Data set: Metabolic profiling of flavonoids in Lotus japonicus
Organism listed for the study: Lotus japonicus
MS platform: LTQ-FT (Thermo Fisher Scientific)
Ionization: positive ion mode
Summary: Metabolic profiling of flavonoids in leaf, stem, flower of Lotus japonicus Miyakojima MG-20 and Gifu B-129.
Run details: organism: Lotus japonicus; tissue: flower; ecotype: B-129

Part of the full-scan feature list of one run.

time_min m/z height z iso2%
43.63 959.520 2.1e4 - -
43.64 679.299 3.8e4 - -
43.64 1127.682 2.7e4 - -
43.64 481.153 1.9e4 - -
43.66 1121.573 1.1e5 - -
43.66 942.266 2.1e4 - -
43.67 301.071 6.5e4 1 -
43.67 485.105 4.1e4 1 -
43.67 1136.556 2.4e4 - -
43.69 480.150 7.1e4 - -
43.71 376.038 7.7e4 - -
43.71 1135.552 4.2e4 - -
43.71 947.221 2.0e4 - -
43.71 609.272 1.2e5 - -
43.72 1071.397 1.7e4 - -
43.78 1126.646 5.8e4 - -
43.78 377.043 5.7e4 - -
43.78 570.324 2.9e4 - -
43.78 266.232 3.0e4 - -
43.80 271.188 3.2e4 - -
43.83 249.206 3.9e4 - -
43.89 249.206 4.1e4 - -
43.90 810.398 6.9e4 - -
43.90 380.032 5.8e4 - -
43.90 541.280 2.1e4 - -
43.94 266.232 3.3e4 - -
43.97 562.843 1.9e4 - -
44.00 376.038 6.2e4 1 -
44.00 1101.655 2.1e4 - -
44.00 903.254 1.7e4 - -
44.02 449.108 6.6e4 1 -
44.05 266.232 3.2e4 - -
44.08 665.281 2.9e4 1 -
44.08 560.234 2.2e4 - -
44.10 1228.471 3.4e4 1 -
44.10 476.249 3.1e4 - -
44.11 249.206 4.0e4 - -
44.12 810.398 7.9e4 - -
44.12 507.316 4.1e4 - -
44.12 811.919 3.6e4 - -
44.13 547.309 1.7e4 - -
44.14 378.035 7.5e4 - -
44.14 1227.467 5.3e4 - -
44.19 1207.573 4.7e4 - -
44.19 1213.452 4.2e4 1 -
44.19 266.232 3.3e4 - -
44.22 465.103 2.1e4 - -
44.22 1208.577 3.0e4 - -
44.22 550.848 1.9e4 - -
44.27 271.188 3.0e4 - -
44.28 249.206 3.6e4 - -
44.28 1075.343 1.7e4 - -
44.28 235.180 1.7e4 - -
44.32 378.035 7.3e4 - -
44.32 570.239 3.1e4 1 -
44.33 892.397 2.2e4 - -
44.36 376.038 7.7e4 - -
44.36 249.206 4.4e4 - -
44.38 216.556 3.0e4 - -
44.39 810.398 1.0e5 - -
44.39 379.036 4.4e4 - -
44.39 455.095 3.3e4 - -
44.42 540.616 2.6e4 - -
44.42 575.194 1.9e4 - -
44.42 887.200 3.8e4 1 -
44.42 287.055 1.8e4 - -
44.46 1128.391 2.1e4 - -
44.46 874.309 1.9e4 - -
44.47 664.021 3.9e4 - -
44.47 1283.504 2.9e4 - -
44.47 1101.655 2.2e4 - -
44.47 866.825 2.0e4 - -
44.49 507.316 3.4e4 1 -
44.50 866.322 1.8e4 - -
44.50 874.810 1.8e4 2 -
44.51 511.057 2.7e4 - -
44.51 664.009 1.7e4 - -
44.52 420.861 1.6e4 3 -
44.53 271.188 3.3e4 - -
44.53 1407.642 2.7e4 1 -
44.55 630.794 1.0e5 - -
44.55 1283.566 9.2e4 1 27
44.55 631.283 8.1e4 2 -
44.55 1115.527 6.4e4 1 24
44.55 315.648 5.5e4 2 -
44.55 630.783 4.6e4 - -
44.55 249.206 4.6e4 - -
44.55 1263.540 3.3e4 1 -
44.55 791.421 2.6e4 - -
44.55 315.646 2.5e4 2 -
44.55 420.530 2.3e4 3 -
44.55 420.527 2.2e4 3 -
44.55 1270.097 1.9e4 1 -
44.56 507.063 4.3e4 - -
44.56 1273.077 4.2e4 1 -
44.56 315.900 2.9e4 - -
44.56 326.023 2.1e4 - -
44.56 681.258 2.1e4 - -
44.56 685.256 1.8e4 2 -
44.57 224.185 1.0e5 - -
44.58 376.038 7.7e4 1 89
44.58 662.024 5.4e4 - -
44.58 1099.532 5.2e4 1 -
44.58 509.061 4.6e4 - -
44.58 660.027 3.3e4 1 -
44.58 380.032 2.4e4 - -
44.58 658.256 1.8e4 2 -
44.60 777.442 5.4e4 - -
44.60 1270.600 2.3e4 1 -
44.60 653.278 1.9e4 - -
44.60 558.267 1.6e4 - -
44.61 266.232 3.5e4 - -
44.61 1263.089 3.3e4 - -
44.61 550.270 2.0e4 2 -
44.61 326.023 1.8e4 - -
44.61 673.272 1.7e4 2 -
44.63 642.287 6.0e4 2 -
44.63 650.269 4.3e4 2 -
44.64 1272.576 2.8e4 1 -
44.64 778.445 2.3e4 1 -
44.64 1289.046 2.0e4 - -
44.65 558.771 3.7e4 - -
44.66 627.322 1.7e4 - -
44.72 266.232 2.9e4 - -
44.74 271.188 2.6e4 - -
44.74 892.398 2.1e4 1 -
44.74 540.612 2.0e4 - -
44.76 611.288 3.0e4 - -
44.78 980.375 2.7e4 - -
44.80 945.338 3.5e4 - -
44.83 376.038 7.2e4 - -
44.83 540.947 2.1e4 - -
44.86 1139.598 2.0e4 - -
44.86 266.232 3.3e4 - -
44.93 250.208 4.1e4 - -
44.94 943.525 2.4e4 1 -
44.97 1251.636 6.2e4 1 25
44.97 249.206 3.3e4 - -
44.99 266.232 3.1e4 - -
45.00 378.035 7.7e4 - -
45.00 550.848 1.9e4 - -
45.00 1158.510 1.7e4 1 -
45.01 1140.617 3.0e4 - -
45.02 271.188 3.2e4 - -
45.02 304.641 1.6e4 - -
45.09 540.610 7.6e4 - -
45.10 249.206 4.3e4 - -
45.11 481.099 1.8e4 - -
45.14 380.032 2.4e4 - -
45.14 562.843 1.8e4 - -
45.15 1119.684 2.0e4 - -
45.15 1140.613 1.7e4 - -
45.16 271.188 3.2e4 - -
45.18 1101.655 2.4e4 - -
45.18 379.038 3.7e4 - -
45.18 570.825 2.4e4 - -
45.22 1126.641 3.3e4 - -
45.22 466.264 2.4e4 - -
45.24 374.565 1.6e4 - -
45.25 380.032 2.2e4 - -
45.25 893.401 1.7e4 - -
45.27 550.848 2.0e4 - -
45.28 378.035 7.4e4 - -
45.28 892.397 3.5e4 - -
45.29 1141.657 2.1e4 - -
45.33 266.232 3.5e4 - -
45.37 471.220 3.8e4 - -
45.39 376.038 7.6e4 - -
45.39 378.035 6.3e4 - -
45.39 380.032 2.3e4 - -
45.39 1101.655 2.2e4 - -
45.40 982.446 2.6e4 1 -
45.41 550.848 2.2e4 - -
45.42 810.392 1.1e5 - -
45.43 522.254 2.3e4 - -
45.43 651.302 2.1e4 - -
45.44 271.188 3.1e4 - -
45.47 1208.577 2.0e4 - -
45.47 1102.659 1.9e4 - -
45.47 235.180 1.8e4 - -
45.50 1126.640 3.9e4 - -
45.50 540.947 2.5e4 - -
45.50 570.325 2.0e4 - -
45.50 304.641 1.7e4 2 -
45.52 1207.573 2.7e4 - -
45.52 507.149 1.7e4 - -
45.55 271.188 3.1e4 - -
45.55 380.032 2.5e4 - -
45.55 562.334 2.3e4 - -
45.60 271.188 3.4e4 - -
45.61 551.335 4.0e4 - -
45.61 890.381 1.6e4 1 -
45.63 1273.581 1.9e4 - -
45.65 376.038 6.8e4 - -
45.65 266.232 3.5e4 - -
45.65 562.843 1.8e4 - -
45.68 1251.600 1.2e5 1 26
45.69 551.847 2.0e4 2 -
45.69 957.504 2.5e4 - -
45.74 927.292 1.8e4 - -
45.76 609.268 1.1e5 - -
45.77 249.206 4.0e4 - -
45.79 1101.655 2.2e4 - -
45.80 266.232 3.0e4 - -
45.87 207.159 1.2e5 - -
45.88 266.232 3.3e4 - -
45.88 304.641 1.7e4 2 -
45.92 570.325 2.9e4 - -
45.96 376.038 7.4e4 - -
45.97 378.035 6.9e4 1 33
46.03 260.110 3.0e4 - -
46.05 235.180 1.8e4 - -
46.07 249.206 3.4e4 - -
46.08 1126.484 2.7e4 - -
46.08 452.191 1.8e4 - -
46.10 932.318 2.9e4 - -
46.11 897.281 5.1e4 1 15
46.12 1140.503 3.7e4 - -
46.13 1261.583 2.5e4 - -
46.13 933.322 1.7e4 - -
46.14 1127.487 2.6e4 - -
46.15 508.320 2.4e4 - -
46.17 812.990 2.2e4 - -
46.18 1262.587 1.8e4 - -
46.19 525.327 1.1e5 1 -
46.19 547.309 5.1e4 1 -
46.19 249.206 4.2e4 - -
46.20 507.316 5.0e4 - -
46.22 378.035 6.2e4 - -
46.22 271.188 3.3e4 - -
46.26 1126.686 8.0e4 - -
46.30 570.325 1.7e4 - -
46.32 562.843 1.9e4 - -
46.33 271.188 3.3e4 - -
46.36 610.269 6.5e4 - -
46.36 814.961 1.8e4 - -
46.38 380.032 2.5e4 - -
46.40 378.035 7.4e4 - -
46.40 266.232 3.4e4 - -
46.42 1126.639 7.1e4 - -
46.42 816.969 2.1e4 - -
46.43 975.515 1.8e4 - -
46.44 271.188 3.1e4 - -
46.47 1337.636 2.4e4 1 38
46.48 1118.681 2.8e4 - -
46.49 1346.673 1.8e4 1 -
46.52 1139.614 2.0e4 - -
46.52 378.035 7.1e4 - -
46.54 943.526 2.0e4 - -
46.55 814.987 3.4e4 - -
46.57 376.038 8.0e4 - -
46.57 271.188 3.1e4 - -
46.58 266.232 4.0e4 - -
46.59 674.289 1.8e4 - -
46.60 816.984 3.6e4 - -
46.60 1105.578 1.9e4 1 -
46.62 325.651 1.9e4 - -
46.63 249.206 4.2e4 - -
46.63 1120.728 4.0e4 - -
46.63 562.843 2.1e4 - -
46.64 673.284 4.0e4 - -
46.66 266.232 3.5e4 - -
46.68 680.312 4.4e4 - -
46.68 1119.557 1.7e4 - -
46.69 466.265 1.0e5 1 -
46.70 207.160 9.5e4 - -
46.70 1127.688 3.9e4 - -
46.71 471.220 1.1e5 1 -
46.71 378.035 6.6e4 - -
46.72 533.186 1.8e4 - -
46.72 1249.620 4.2e4 - -
46.72 431.227 3.2e4 1 -
46.73 377.041 6.8e4 - -
46.74 1101.655 2.2e4 - -
46.76 1250.623 2.7e4 - -
46.80 379.038 4.2e4 - -
46.80 611.287 3.0e4 - -
46.83 376.038 8.2e4 - -
46.83 378.035 6.9e4 - -
46.83 550.848 2.2e4 - -
46.86 207.157 1.0e5 - -
46.87 1140.604 2.5e4 - -
46.90 266.232 3.2e4 - -
46.92 1102.655 5.4e4 - -
46.92 1126.646 4.6e4 - -
46.93 378.035 6.9e4 - -
46.93 249.206 3.4e4 - -
46.95 810.386 8.2e4 - -
46.95 377.043 4.0e4 - -
46.96 271.188 2.9e4 - -
46.99 680.312 2.9e4 - -
47.04 266.232 3.0e4 - -
47.07 378.035 7.0e4 - -
47.08 249.206 4.2e4 1 -
47.10 550.848 2.0e4 - -
47.12 525.327 7.2e4 - -
47.12 547.309 3.0e4 1 -
47.13 304.640 1.7e4 - -
47.15 378.035 7.0e4 - -
47.15 713.322 2.3e4 1 -
47.15 526.330 2.1e4 - -
47.16 730.349 2.9e4 - -
47.16 271.188 2.9e4 - -
47.18 266.232 3.1e4 1 -
47.20 1140.507 4.5e4 - -
47.23 1249.620 3.4e4 1 -
47.23 540.612 3.8e4 - -
47.23 817.990 1.9e4 - -
47.24 378.035 6.8e4 - -
47.27 266.232 3.2e4 1 -
47.27 271.188 2.8e4 - -
47.30 1140.606 4.3e4 - -
47.34 249.206 4.2e4 - -
47.35 906.454 2.4e4 1 -
47.36 1139.581 4.1e4 - -
47.36 381.182 3.0e4 - -
47.36 816.959 1.9e4 - -
47.36 1140.608 1.8e4 - -
47.37 889.427 2.1e4 1 -
47.38 271.188 3.4e4 - -
47.41 266.232 3.2e4 - -
47.45 610.270 6.1e4 - -
47.49 562.843 1.9e4 - -
47.51 304.641 1.6e4 2 -
47.52 996.458 1.8e4 - -
47.55 854.438 3.4e4 1 -
47.55 886.464 2.3e4 1 -
47.57 859.392 2.3e4 - -
47.57 235.180 1.8e4 - -
47.59 271.188 2.8e4 - -
47.60 680.312 2.9e4 1 -
47.65 271.188 2.9e4 - -
47.70 1101.655 2.0e4 - -
47.73 271.188 2.8e4 - -
47.75 260.114 2.9e4 - -
47.76 607.214 1.7e4 - -
47.79 840.328 2.5e4 1 -
47.79 805.290 2.3e4 1 -
47.81 249.206 3.9e4 - -
47.81 266.232 3.4e4 1 -
47.82 562.843 2.0e4 - -
47.84 378.035 6.9e4 - -
47.86 812.425 1.7e4 - -
47.88 1139.650 6.4e4 - -
47.91 651.302 2.1e4 - -
47.92 1127.689 2.1e4 - -
47.96 1141.658 3.6e4 - -
47.96 266.232 2.8e4 - -
47.97 810.390 1.1e5 - -
48.01 249.206 4.2e4 - -
48.01 266.232 3.1e4 - -
48.01 304.641 1.7e4 - -
48.02 378.035 6.6e4 - -
48.04 562.334 2.5e4 - -
48.06 610.273 6.5e4 - -
48.07 550.848 2.0e4 - -
48.08 1126.646 4.3e4 - -
48.09 562.843 1.8e4 - -
48.13 249.206 3.7e4 - -
48.14 551.338 2.9e4 - -
48.15 1101.655 2.4e4 - -
48.15 860.297 1.9e4 1 -
48.17 378.035 7.4e4 - -
48.17 266.232 3.0e4 - -
48.17 1140.605 2.1e4 - -
48.20 825.259 2.4e4 - -
48.20 451.290 1.9e4 - -
48.21 380.033 8.1e4 - -
48.21 551.351 4.7e4 - -
48.23 271.188 3.4e4 - -
48.23 517.134 2.1e4 - -
48.27 249.206 3.5e4 - -
48.27 550.848 2.1e4 - -
48.30 540.610 5.1e4 - -
48.31 562.843 1.9e4 - -
48.32 271.188 3.2e4 - -
48.34 266.232 3.5e4 - -
48.35 249.206 3.4e4 - -
48.38 260.113 4.5e4 - -
48.39 377.043 7.0e4 - -
48.42 271.188 2.8e4 - -
48.42 540.613 4.5e4 - -
48.42 379.041 3.9e4 - -
48.43 249.206 4.0e4 1 -
48.43 608.255 3.5e4 1 -
48.45 304.640 1.6e4 - -
48.46 610.273 8.4e4 - -
48.46 811.923 5.4e4 - -
48.46 483.219 4.1e4 - -
48.46 613.210 2.4e4 - -
48.49 249.206 4.1e4 - -
48.51 266.232 2.9e4 - -
48.53 235.180 1.7e4 - -
48.55 377.042 6.8e4 - -
48.56 562.843 2.0e4 - -
48.57 378.035 7.0e4 1 -
48.60 266.232 3.5e4 - -
48.62 709.364 2.4e4 1 -
48.63 1191.578 2.4e4 1 -
48.63 1249.621 2.1e4 - -
